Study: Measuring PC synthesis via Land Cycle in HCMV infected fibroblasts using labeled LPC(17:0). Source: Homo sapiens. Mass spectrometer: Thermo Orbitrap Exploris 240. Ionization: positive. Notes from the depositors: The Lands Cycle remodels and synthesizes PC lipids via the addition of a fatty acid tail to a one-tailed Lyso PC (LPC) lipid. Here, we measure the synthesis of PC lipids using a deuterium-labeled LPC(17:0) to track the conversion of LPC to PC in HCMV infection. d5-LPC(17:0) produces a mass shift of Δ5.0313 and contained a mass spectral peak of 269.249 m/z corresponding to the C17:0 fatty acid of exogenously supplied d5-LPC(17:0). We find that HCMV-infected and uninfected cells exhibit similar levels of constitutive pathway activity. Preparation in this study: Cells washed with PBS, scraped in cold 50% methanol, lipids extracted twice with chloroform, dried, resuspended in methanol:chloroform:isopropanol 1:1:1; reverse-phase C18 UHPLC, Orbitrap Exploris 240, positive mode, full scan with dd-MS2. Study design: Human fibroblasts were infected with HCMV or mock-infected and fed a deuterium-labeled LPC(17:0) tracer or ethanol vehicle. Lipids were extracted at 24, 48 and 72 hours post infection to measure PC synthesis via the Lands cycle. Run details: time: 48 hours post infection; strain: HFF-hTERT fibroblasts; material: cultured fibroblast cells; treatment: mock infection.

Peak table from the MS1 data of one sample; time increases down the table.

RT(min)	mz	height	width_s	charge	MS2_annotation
6.71	603.5347	1.1e6	8	1	C39H71O4+
6.71	863.5643	9.1e5	9	1	C45H83O13P [M+H]+
6.71	373.0442	9.0e5	4	1
6.72	1040.7089	1.4e6	4	1
6.72	1062.6910	1.3e6	4	1
6.75	531.4077	2.4e6	4	1	C30H59O5S+
6.76	632.5282	1.0e6	5	1
6.77	730.5379	3.4e7	13	1
6.77	742.5381	5.5e6	9	1	C41H76NO8P [M+H]+
6.77	904.5906	4.8e6	4	1
6.77	764.6397	3.9e6	5	1
6.77	691.5748	2.9e6	6	1	C38H79N2O6P [M+H]+
6.77	909.5463	2.5e6	4	1
6.77	736.5724	1.9e6	10	-
6.77	740.5201	1.8e6	13	-
6.77	627.5343	1.5e6	4	1
6.77	535.3968	1.5e6	12	1
6.77	754.5387	1.4e6	11	-
6.77	752.5202	1.3e6	17	1
6.77	887.5636	1.3e6	4	1
6.77	676.4913	8.7e5	5	1	C36H71NO8P+
6.78	614.5354	6.1e6	10	-
6.80	703.5746	1.5e8	7	1
6.80	718.5378	4.8e7	11	1
6.80	725.5560	8.8e6	8	1
6.80	530.4414	7.0e6	11	-
6.80	369.2999	4.3e6	10	1	C22H41O4+
6.80	724.5728	3.8e6	12	-
6.80	600.5198	1.1e6	12	1
6.80	792.5535	8.6e5	12	-	C45H79NO8P+
6.80	729.5704	8.5e5	6	-
6.81	700.5720	1.0e6	4	1	HexCer 34:1;O2, C40H77NO8 [M+H]+
6.81	722.5538	9.0e5	6	-
6.82	741.5240	9.3e5	11	-
6.83	723.5695	7.7e6	12	-
6.83	892.5908	4.6e6	5	1	C46H87NO13P+
6.83	615.5372	3.2e6	9	1
6.83	531.4448	2.3e6	11	-
6.83	897.5464	2.1e6	5	1
6.83	875.5646	1.7e6	5	1
6.83	591.5343	1.5e6	6	1	C38H71O4+
6.83	851.5644	1.0e6	6	1	C44H83O13P [M+H]+
6.83	776.5798	7.9e5	8	1
6.84	868.5905	1.9e6	6	1
6.84	767.5615	1.3e6	14	-
6.84	873.5459	1.2e6	6	1
6.90	784.5099	7.6e5	16	1
6.91	768.5544	3.9e6	10	1
6.91	780.5535	3.2e6	11	1	PC 36:5, C44H78NO8P [M+H]+
6.91	702.5071	2.8e6	7	1	C38H73NO8P+
6.92	706.5380	8.0e7	7	1
6.92	711.5694	5.8e6	8	1
6.92	728.5210	3.1e6	17	1
6.92	762.5281	2.5e6	24	1	PS 34:1, C40H76NO10P [M+H]+
6.92	492.4774	2.5e6	4	1	Cer 32:1;O2, C32H63NO3 [M+H-H2O]+
6.92	510.4878	7.7e5	4	-
6.93	729.5915	2.4e6	7	-	C41H82N2O6P+
6.97	744.5535	8.6e7	11	1
6.97	766.5353	3.6e6	11	1	C41H78NNaO8P+
6.97	628.5509	1.5e6	5	-
6.97	642.5665	1.2e6	6	1
6.97	730.5938	1.1e6	6	-
6.97	819.5865	8.7e5	5	-
6.98	705.5905	7.0e7	6	1	C39H82N2O6P+
6.98	756.5537	1.6e7	13	1
6.98	586.5040	1.5e7	5	1	C34H64O6 [M+NH4]+
6.98	749.5849	1.5e7	11	1
6.98	670.5979	1.3e7	4	1
6.98	397.3313	4.1e6	7	1	C24H45O4+
6.98	690.5068	3.9e6	8	1
6.98	425.3626	3.7e6	5	1	C26H49O4+
6.98	656.5825	2.6e6	4	1
6.98	591.4593	2.1e6	6	1
6.98	776.5194	9.2e5	6	1
6.98	702.5875	8.5e5	4	-
6.98	895.6100	7.5e5	9	-
7.00	727.5725	5.4e6	6	1
7.00	789.5451	9.4e5	18	-
7.00	712.4882	8.5e5	6	1
7.02	894.6056	1.2e6	11	-
7.03	822.5244	8.6e5	7	-
7.04	732.5535	2.2e8	10	1
7.04	737.5849	1.9e7	11	1
7.04	754.5355	8.2e6	11	1
7.04	739.5688	1.9e6	6	1
7.05	717.5904	4.8e7	7	1	C40H81N2O6P [M+H]+
7.06	911.5619	2.4e6	4	1
7.06	887.5619	1.0e6	5	1
7.07	906.6063	9.4e6	4	1	PI 38:3, C47H85O13P [M+NH4]+
7.07	882.6061	3.9e6	4	1
7.07	629.5502	3.7e6	4	1
7.07	889.5799	3.0e6	4	1
7.07	518.4929	2.4e6	4	1	C34H64NO2+
7.07	605.5499	2.1e6	4	1	C39H73O4+
7.07	865.5805	2.0e6	4	1	C45H85O13P [M+H]+
7.07	714.5880	1.7e6	4	1
7.08	776.5443	4.3e6	8	1
7.08	781.5779	2.7e6	7	-
7.08	788.5448	1.3e6	17	-
7.08	798.5267	7.8e5	14	1
7.10	1237.8131	1.5e6	5	1
7.11	512.5036	1.3e6	4	1	Cer 32:0;O2, C32H65NO3 [M+H]+
7.11	591.5345	1.3e6	4	1
7.12	716.5225	2.6e7	6	1	C39H75NO8P+
7.12	794.5692	5.0e6	10	1
7.12	764.5222	4.5e6	4	1	C43H75NO8P+
7.12	738.5047	2.3e6	7	1	C39H74NNaO8P+
7.12	812.5423	9.4e5	6	1
7.12	575.5031	8.3e5	5	1
7.13	770.5692	1.6e7	15	1	C43H81NO8P+
7.13	806.5693	5.2e6	9	1	C46H80NO8P [M+H]+
7.13	752.5221	3.0e6	10	1
7.13	678.5066	8.6e5	4	-
7.13	932.6221	7.5e5	6	1
7.14	435.3257	3.3e7	4	1
7.14	720.5538	3.1e7	9	1
7.14	763.6004	2.6e7	13	1
7.14	726.5884	7.8e6	8	-
7.14	1263.8299	6.5e6	3	1
7.14	740.5225	5.6e6	4	1	C41H75NO8P+
7.14	799.6005	4.2e6	8	1
7.14	722.5125	3.9e6	4	1	C41H73NO7P+
7.14	536.5035	1.6e6	4	1
7.14	814.5589	1.3e6	7	1
7.15	1285.8120	1.3e6	4	1
7.16	788.6035	1.1e6	12	-
7.18	758.5691	1.9e8	12	1
7.18	725.5851	1.7e7	9	-
7.18	782.5695	1.6e7	11	1
7.18	920.6217	1.6e6	6	1	PI 39:3, C48H87O13P [M+NH4]+
7.18	506.4930	1.1e6	4	1	C33H65NO3 [M+H-H2O]+
7.18	804.5521	8.5e5	9	-
7.18	848.5389	8.3e5	6	1
7.19	727.5927	1.7e6	10	1
7.19	925.5782	7.7e5	4	1
7.20	780.5511	7.9e6	11	1	C42H80NNaO8P+
7.21	790.5350	2.3e6	5	1
7.23	726.5047	2.5e6	5	1
7.24	719.6061	5.8e7	7	1	C40H84N2O6P+
7.24	704.5225	1.3e7	6	1
7.24	832.5847	2.8e6	9	-	C48H82NO8P [M+H]+
7.24	716.6034	1.7e6	4	-
7.25	741.5878	4.9e6	7	1	C40H83N2O6P [M+Na]+
7.25	709.5536	2.1e6	6	1
7.25	788.5189	1.3e6	5	1
7.26	690.5435	1.5e6	7	1
7.26	962.6775	7.5e5	6	1
7.27	536.1651	2.3e7	4	1
7.27	809.5884	1.0e7	9	-
7.27	766.5379	8.6e6	5	1	C43H77NO8P+
7.27	503.1074	4.0e6	4	1
7.27	692.5589	3.2e6	8	1
7.27	519.1386	2.2e6	4	1
7.27	833.5874	1.5e6	8	-
7.27	1504.1293	9.5e5	9	1
7.27	1492.1301	9.2e5	5	-
7.27	1497.1635	9.0e5	4	1
7.27	814.6202	8.7e5	9	-
7.28	836.5396	1.1e6	9	1
7.28	299.0615	1.0e6	4	-
7.29	730.5733	1.1e6	5	1
7.29	830.5676	9.1e5	6	1
7.30	808.5849	1.7e7	10	-
7.30	768.5509	1.1e7	10	1	C41H80NNaO8P+
7.30	790.5595	4.9e6	12	1
7.30	813.6163	1.6e6	10	-
7.30	674.5119	1.4e6	8	1
7.31	746.5692	2.9e8	9	1
7.31	751.6005	1.0e8	10	1
7.31	784.5849	3.4e7	17	1	C44H83NO8P+
7.31	731.6060	1.4e7	7	1	C41H84N2O6P+
7.31	1493.1350	1.3e6	5	-
7.32	812.5427	1.2e6	13	-
7.34	730.5382	2.5e7	7	1	C40H77NO8P+
7.34	752.5205	4.4e6	6	1
7.34	778.5380	3.3e6	6	1	C44H77NO8P+
7.34	793.5573	9.6e5	4	-
7.35	628.5511	2.5e6	5	1
7.36	397.3313	1.0e7	6	1	C24H45O4+
7.36	563.4280	3.1e6	6	1
7.36	600.5195	1.3e6	6	1
7.38	558.4726	2.2e7	7	1
7.38	642.5665	1.3e7	6	1
7.38	794.5669	8.6e6	7	1
7.38	825.6163	5.3e6	7	1
7.38	369.2999	4.4e6	6	1	C22H41O4+
7.38	716.5590	4.2e6	10	1	C40H78NO7P [M+H]+
7.38	820.5847	2.7e6	9	1
7.38	794.6258	2.0e6	7	1
7.38	692.5228	8.0e5	7	1
7.39	748.5288	1.1e7	5	1
7.39	770.5101	2.1e6	5	1
7.39	425.3625	1.0e6	6	1	C26H49O4+
7.39	679.5978	7.9e5	4	-
7.40	772.5847	2.1e8	9	1
7.40	754.5380	1.1e7	5	1
7.40	776.5194	1.8e6	4	-
7.41	734.5694	1.0e8	7	1
7.41	796.5849	1.8e7	12	1	C45H82NO8P [M+H]+
7.41	739.6008	1.4e7	8	1
7.41	776.6067	2.1e6	21	-
7.41	736.5300	1.6e6	6	1
7.43	538.5192	1.1e7	5	1	Cer 34:1;O2, C34H67NO3 [M+H]+
7.43	747.5148	1.5e6	5	-
7.43	564.5156	1.3e6	4	1
7.44	777.6161	4.8e7	11	1
7.44	520.5087	3.2e7	4	1	C34H66NO2+
7.44	801.6161	2.8e7	7	1
7.44	724.5277	2.3e7	4	1	C41H75NO7P+
7.44	718.5741	1.0e7	9	1
7.44	560.5010	3.6e6	4	1
7.44	834.6005	2.9e6	9	-	PC 40:6, C48H84NO8P [M+H]+
7.44	639.6397	2.8e6	5	1
7.44	741.6085	1.5e6	7	-
7.44	1098.0134	1.2e6	2	1
7.44	757.6214	9.7e5	7	-
7.44	503.5013	8.8e5	3	-
7.44	665.6365	8.3e5	3	-
7.45	721.6455	2.0e6	5	1
7.45	502.4979	1.4e6	4	-
7.46	742.5381	5.0e6	5	1	C41H77NO8P+
7.46	766.5751	3.4e6	4	-
7.46	763.6274	3.0e6	5	-
7.46	700.5276	1.8e6	9	1
7.46	704.5586	1.3e6	7	1
7.46	1519.1528	9.5e5	5	-
7.46	1132.7718	9.1e5	5	-
7.46	1545.1640	7.6e5	5	-
7.46	1494.1475	7.5e5	5	-
7.47	718.5381	4.5e7	5	1
7.47	789.6148	2.0e7	13	1
7.47	723.5696	1.2e7	5	1
7.47	742.5746	1.2e6	9	1
7.47	1490.1219	1.1e6	4	1
7.48	740.5205	4.1e6	6	1
7.48	764.5732	2.3e6	5	-
7.48	680.4801	2.2e6	5	-
7.48	577.5185	1.6e6	5	1
7.48	1436.0701	1.0e6	3	1
7.49	733.6217	9.9e6	7	1	C41H85N2O6P [M+H]+
7.49	663.4536	9.2e6	5	1
7.49	774.5447	6.5e6	5	1	C45H77NO7P+
7.49	1478.1144	2.4e6	5	1
7.49	1532.1620	1.4e6	5	1
7.49	1483.1473	1.4e6	5	1
7.49	1495.1489	1.2e6	7	-
7.49	1500.0976	9.8e5	6	1
7.49	707.5780	9.6e5	9	-
7.49	1537.1952	8.4e5	6	1
7.50	1520.1637	4.6e6	4	1
7.50	1525.1939	3.5e6	7	1
7.50	783.6362	8.1e5	8	-
7.51	712.5277	5.3e6	5	1	C40H75NO7P+
7.51	822.6009	2.9e6	10	1	C47H85NO8P+
7.51	681.4839	1.4e6	5	-
7.51	798.5401	8.2e5	8	-
7.51	1530.2250	8.2e5	7	-
7.52	760.5849	5.9e8	9	1
7.52	765.6160	2.6e8	9	1
7.52	827.6320	3.1e6	7	-
7.52	1511.1207	1.1e6	4	-
7.52	769.6276	8.7e5	10	-
7.52	772.0780	8.1e5	3	-
7.53	782.5667	1.6e7	10	1	C42H82NNaO8P+
7.53	750.5431	1.4e7	5	1	C43H77NO7P+
7.53	688.5274	5.2e6	7	1	C38H74NO7P [M+H]+
7.53	1265.8451	2.6e6	5	1
7.53	745.5932	2.6e6	13	-
7.53	706.5737	2.5e6	7	-
7.53	772.5253	1.7e6	4	-	C43H76NNaO7P+
7.53	1337.8689	1.4e6	4	-
7.53	710.5097	9.0e5	5	-
7.54	785.0835	9.2e5	6	-
7.55	768.6251	5.9e6	10	-
7.55	792.5900	2.2e6	11	1
7.55	1359.8488	8.0e5	4	1
7.56	764.6100	1.0e7	10	-
7.56	799.6037	9.4e6	19	-
7.56	745.6211	3.5e6	6	1
7.56	815.6319	3.0e6	15	-
7.56	768.5894	2.5e6	10	1
7.56	1547.1819	2.4e6	5	1
7.56	1504.1329	2.4e6	4	1
7.56	1509.1635	1.7e6	5	1
7.56	828.6357	1.6e6	9	-
7.56	565.5665	1.5e6	4	1
7.56	1530.1444	1.4e6	8	1
7.56	1120.7728	1.2e6	5	1
7.56	530.4413	9.6e5	7	-
7.56	1526.1162	9.1e5	6	1
7.56	1338.8715	8.8e5	4	-
7.56	850.5540	8.7e5	10	-
7.57	744.5540	4.5e7	5	1
7.57	783.0686	1.2e6	7	-
7.57	604.5377	7.4e5	3	-
7.58	766.5381	4.6e6	7	1
7.58	1488.1008	1.1e6	5	1
7.58	603.5346	8.9e5	7	-
7.59	792.5546	3.1e6	5	1
7.59	706.5384	2.4e6	5	1	C38H77NO8P+
7.59	1546.1786	1.3e6	7	-
7.59	1552.1312	8.8e5	7	-
7.60	1512.1034	9.7e5	10	-
7.60	1552.2166	8.0e5	5	-
7.60	777.5652	7.7e5	8	-
7.61	818.6057	1.4e6	9	1
7.62	540.5348	6.1e6	4	1
7.62	816.6353	1.2e6	16	-
7.63	786.6004	2.7e8	9	1
7.63	768.5537	1.8e7	5	1
7.63	808.5825	1.1e7	9	1
7.63	762.5454	9.1e6	5	1
7.63	730.5744	3.7e6	10	1
7.63	714.5431	2.8e6	8	1	C40H77NO7P+
7.63	790.5340	2.6e6	4	1
7.63	784.5259	1.7e6	4	1
7.63	876.5702	9.1e5	5	1
7.64	753.6165	3.3e7	9	1
7.64	791.6317	2.2e7	12	1
7.64	811.6039	1.0e7	19	-
7.64	794.6054	5.2e6	11	1
7.64	834.6005	4.0e6	7	1	C48H84NO8P [M+H]+
7.64	733.5934	3.7e6	12	1
7.64	756.5900	1.3e6	12	1
7.64	1572.1955	8.4e5	7	-
7.64	1555.1472	8.3e5	6	-
7.65	748.5851	5.2e7	9	1
7.68	810.6005	2.0e7	19	-	C46H85NO8P+
7.68	738.5435	1.0e7	5	1
7.68	732.5899	7.9e6	12	-	C41H83NO7P+
7.68	534.5243	4.6e6	4	1	C35H68NO2+
7.68	832.5833	9.1e5	12	-
7.68	653.6555	7.6e5	3	-
7.69	756.5538	5.4e6	5	1
7.69	552.5348	1.7e6	5	1	Cer 35:1;O2, C35H69NO3 [M+H]+
7.69	778.5358	7.9e5	5	-
7.70	1122.7870	1.1e6	4	1
7.70	1464.1015	8.7e5	4	1
7.71	754.5360	5.0e6	5	1
7.71	1130.7538	1.0e6	4	1
7.72	732.5539	4.3e7	5	1
7.72	803.6319	2.1e7	9	-
7.72	798.6005	1.7e7	18	-	C45H85NO8P+
7.72	737.5852	1.2e7	5	1
7.72	764.6397	1.1e7	5	1
7.72	537.5352	4.2e6	5	-
7.72	747.6368	3.2e6	6	-	C42H87N2O6P [M+H]+
7.72	591.5347	1.1e6	6	1
7.72	638.6555	1.1e6	5	1
7.72	749.5294	7.5e5	5	-
7.73	797.6527	2.2e6	7	1	C46H90N2O6P+
7.73	1108.7717	1.5e6	5	1
7.73	783.6088	9.2e5	12	-
7.73	1511.1806	7.6e5	4	-
7.75	779.6317	2.8e8	7	1
7.75	774.6007	2.6e8	7	1
7.75	778.6257	1.1e7	7	-
7.75	726.5434	1.1e7	5	1
7.75	804.6352	1.0e7	8	-
7.75	718.5745	8.1e6	8	1	C40H81NO7P+
7.75	610.1840	6.3e6	4	1
7.75	824.6162	5.7e6	11	1
7.75	836.6160	5.1e6	9	1
7.75	758.6057	3.5e6	10	1	C43H84NO7P [M+H]+
7.75	538.5386	1.7e6	4	-
7.75	809.6529	1.6e6	7	1
7.75	1553.2249	1.4e6	2	1
7.75	820.6205	9.3e5	9	1
7.76	702.5432	1.9e7	5	1	C39H76NO7P [M+H]+
7.76	720.5900	8.0e6	12	1
7.76	764.5588	5.1e6	5	1	C44H79NO7P+
7.76	748.5273	1.6e6	6	-
7.76	748.6414	1.3e6	5	-
7.77	796.5826	9.1e6	10	1
7.77	1134.7870	5.8e6	4	1
7.77	1156.7686	3.3e6	4	1
7.78	614.5354	8.8e6	6	1	C36H68O6 [M+NH4]+
7.78	698.6294	6.0e6	5	1
7.78	724.5253	2.9e6	5	1	C39H76NO7P [M+Na]+
7.78	759.6363	2.9e6	8	1
7.78	782.6056	1.5e6	16	-
7.78	830.6506	8.0e5	16	-
7.79	619.4908	1.5e6	5	1
7.79	684.6131	1.1e6	5	-
7.79	869.6003	7.8e5	8	1
7.80	453.3937	1.5e6	5	-	C28H53O4+
7.82	720.5540	1.6e6	5	1
7.82	1194.8180	9.9e5	4	1
7.83	829.6474	1.5e6	17	-
7.84	744.5903	6.7e6	12	1
7.85	554.5505	6.1e6	4	1
7.85	728.5590	5.8e6	7	1
7.85	750.5404	1.5e6	6	1
7.85	655.6709	9.8e5	4	1
7.86	776.5609	4.3e6	5	1	C45H79NO7P+
7.86	576.5325	7.7e5	4	-
7.87	800.6161	2.7e7	10	1
7.87	812.6163	1.7e7	20	1	PC 38:3, C46H86NO8P [M+H]+
7.87	786.6539	3.1e6	9	-
7.87	798.5424	1.1e6	5	1
